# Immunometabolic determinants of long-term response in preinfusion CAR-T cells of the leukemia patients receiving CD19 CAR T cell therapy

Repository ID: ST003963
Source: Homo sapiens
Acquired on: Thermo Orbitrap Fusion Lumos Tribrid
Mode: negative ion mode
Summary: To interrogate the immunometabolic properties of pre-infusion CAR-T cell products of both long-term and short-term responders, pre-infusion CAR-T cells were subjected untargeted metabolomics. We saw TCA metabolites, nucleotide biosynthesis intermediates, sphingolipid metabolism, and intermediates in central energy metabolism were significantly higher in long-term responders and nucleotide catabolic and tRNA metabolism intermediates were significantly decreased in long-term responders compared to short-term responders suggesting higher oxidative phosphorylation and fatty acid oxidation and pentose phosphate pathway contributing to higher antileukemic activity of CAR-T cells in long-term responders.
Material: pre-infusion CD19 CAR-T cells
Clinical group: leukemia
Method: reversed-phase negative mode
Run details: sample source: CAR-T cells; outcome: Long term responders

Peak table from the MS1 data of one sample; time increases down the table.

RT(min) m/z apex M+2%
1.02 204.0042 2.0e5 -
1.02 158.8474 1.9e5 -
1.02 197.7985 1.9e5 -
1.02 158.9260 1.6e5 -
1.02 530.9817 1.5e5 -
1.02 352.8625 7.1e4 -
1.02 202.8014 6.9e4 -
1.02 102.0564 5.6e4 -
1.02 796.9249 4.9e4 -
1.02 354.0741 4.6e4 -
1.03 412.8840 2.7e5 -
1.03 379.0872 2.4e5 -
1.03 654.9832 1.8e5 -
1.03 594.9797 1.6e5 -
1.03 554.8248 1.6e5 -
1.03 292.9244 1.5e5 -
1.03 425.0931 1.5e5 -
1.03 169.8348 1.5e5 -
1.03 252.9061 1.4e5 -
1.03 167.8375 1.2e5 -
1.03 166.8341 1.1e5 -
1.03 242.0806 1.1e5 -
1.03 142.9757 1.1e5 -
1.03 232.9029 1.0e5 -
1.03 738.9647 8.4e4 -
1.03 170.8487 8.0e4 -
1.03 656.9814 7.9e4 -
1.03 403.7949 7.8e4 -
1.03 296.8961 7.6e4 -
1.03 218.9331 7.0e4 -
1.03 674.7844 6.8e4 -
1.03 196.9523 5.9e4 -
1.03 774.9418 5.8e4 -
1.03 488.9974 4.8e4 -
1.03 956.9026 4.7e4 -
1.04 261.8061 2.8e5 -
1.04 202.4756 2.8e5 -
1.04 695.0010 2.5e5 -
1.04 355.0899 2.3e5 -
1.04 112.9997 2.0e5 -
1.04 673.0191 1.7e5 -
1.04 814.9603 1.7e5 -
1.04 532.8427 1.6e5 -
1.04 117.0197 1.5e5 -
1.04 121.0449 1.4e5 -
1.04 857.1593 1.4e5 -
1.04 836.9432 1.4e5 -
1.04 493.0386 1.3e5 -
1.04 259.0231 1.1e5 -
1.04 431.0382 9.8e4 -
1.04 171.8323 9.2e4 -
1.04 129.0198 8.4e4 -
1.04 191.0204 7.9e4 -
1.04 348.9723 7.8e4 -
1.04 225.8292 7.5e4 -
1.04 712.9413 7.4e4 -
1.04 241.7593 7.4e4 -
1.04 652.8021 7.2e4 -
1.04 934.9192 7.1e4 -
1.04 612.9976 6.9e4 -
1.04 795.1587 6.9e4 -
1.04 792.9799 6.9e4 -
1.04 553.0600 6.7e4 -
1.04 255.8165 6.4e4 -
1.04 605.9712 5.8e4 -
1.04 732.9562 5.7e4 -
1.04 977.1194 5.6e4 -
1.04 606.9787 4.7e4 -
1.05 181.0393 8.2e4 -
1.05 168.9913 5.2e4 -
1.06 151.8749 1.7e5 -
1.06 211.8061 3.3e5 23
1.06 375.0714 3.1e5 31
1.06 203.7985 3.0e5 -
1.06 117.9291 2.6e5 -
1.06 319.8127 2.6e5 -
1.06 181.8398 2.5e5 -
1.06 173.8433 2.2e5 -
1.06 457.0311 2.2e5 -
1.06 175.8405 2.1e5 -
1.06 381.8131 1.8e5 -
1.06 321.8099 1.7e5 -
1.06 481.9706 1.5e5 61
1.06 437.0723 1.4e5 -
1.06 199.7951 1.3e5 -
1.06 318.7056 1.3e5 -
1.06 305.8179 1.2e5 -
1.06 138.8906 1.1e5 -
1.06 159.8794 9.9e4 -
1.06 188.8669 9.5e4 -
1.06 565.9527 9.1e4 -
1.06 178.8348 8.4e4 -
1.06 163.8403 8.0e4 -
1.06 245.0443 7.9e4 -
1.06 210.8090 7.1e4 -
1.06 219.8398 7.0e4 -
1.06 284.8437 6.7e4 -
1.06 190.8635 6.5e4 -
1.06 503.9529 6.1e4 -
1.06 565.0143 6.1e4 -
1.06 208.8119 6.0e4 -
1.06 343.7918 5.7e4 -
1.06 550.9978 5.6e4 -
1.06 158.8636 5.5e4 -
1.06 576.9897 5.0e4 -
1.06 211.0022 5.0e4 -
1.06 141.8687 4.9e4 -
1.06 503.0143 4.8e4 -
1.06 383.8097 4.7e4 -
1.06 208.8378 4.6e4 -
1.06 320.7033 4.5e4 -
1.07 114.9345 9.6e4 -
1.08 165.0347 2.5e5 -
1.08 202.1059 1.6e5 -
1.08 199.7966 1.2e5 -
1.08 222.8431 7.9e4 -
1.08 224.8404 5.0e4 -
1.08 299.7316 4.6e4 -
1.08 208.9476 4.5e4 -
1.09 117.9292 2.8e5 -
1.09 316.7087 1.5e5 -
1.09 164.8400 1.4e5 -
1.09 297.7346 1.1e5 -
1.09 314.7118 1.1e5 -
1.09 151.8750 1.0e5 -
1.09 345.0810 9.7e4 -
1.09 341.7946 9.2e4 -
1.09 295.7375 7.7e4 -
1.09 195.7989 7.5e4 -
1.09 197.8262 6.8e4 -
1.09 196.8442 5.1e4 -
1.09 388.7619 5.1e4 -
1.09 260.7682 5.0e4 -
1.09 497.0242 4.8e4 -
1.10 199.7979 1.3e5 -
1.10 210.8430 4.5e4 -
1.14 112.9998 2.0e5 -
1.16 425.0826 3.1e5 -
1.16 202.0578 2.8e5 -
1.16 447.0646 1.1e5 -
1.16 413.6517 8.7e4 -
1.16 339.7504 8.7e4 -
1.16 337.7532 8.6e4 -
1.16 587.0318 7.5e4 -
1.16 316.8550 7.2e4 -
1.16 363.7768 6.8e4 -
1.16 361.7322 6.8e4 -
1.16 166.8367 6.7e4 -
1.16 338.8369 6.5e4 -
1.16 197.8957 5.8e4 -
1.16 350.7876 5.4e4 -
1.16 397.7091 5.3e4 -
1.16 359.7353 4.9e4 -
1.16 365.7733 4.7e4 -
1.17 411.6550 6.4e4 -
1.17 415.6489 5.0e4 -
1.18 200.9670 9.7e4 -
1.19 254.8539 6.2e4 -
1.20 112.9861 2.6e5 -
1.20 112.9996 1.9e5 -
1.20 186.8661 1.2e5 -
1.20 111.0204 8.4e4 -
1.20 442.0045 8.4e4 -
1.20 498.7044 7.6e4 -
1.20 496.7072 6.1e4 -
1.20 334.7950 4.8e4 -
1.20 500.7012 4.7e4 -
1.21 178.8845 5.1e4 -
1.22 431.1053 2.4e5 -
1.22 126.9054 1.4e5 -
1.22 202.1122 1.3e5 -
1.22 127.0154 1.2e5 -
1.22 122.0249 1.2e5 -
1.22 202.0404 1.1e5 -
1.22 385.0998 8.5e4 -
1.22 375.0711 7.5e4 -
1.22 113.0247 5.6e4 -
1.23 404.1055 3.0e5 -
1.23 719.2036 2.8e5 -
1.23 501.9518 1.9e5 -
1.23 503.9489 1.9e5 -
1.23 664.1628 1.7e5 -
1.23 777.1625 1.5e5 -
1.23 493.0041 1.4e5 -
1.23 555.0042 1.3e5 -
1.23 495.0013 1.3e5 -
1.23 380.0041 1.1e5 -
1.23 557.0017 1.0e5 -
1.23 517.0046 9.5e4 -
1.23 781.2037 8.9e4 -
1.23 721.2020 8.7e4 -
1.23 779.1601 8.4e4 -
1.23 839.1632 7.7e4 -
1.23 135.0511 7.6e4 -
1.23 617.0050 7.3e4 -
1.23 102.9571 7.1e4 -
1.23 420.0227 6.2e4 -
1.23 505.0300 5.4e4 -
1.23 579.0056 5.3e4 -
1.23 469.9690 4.8e4 -
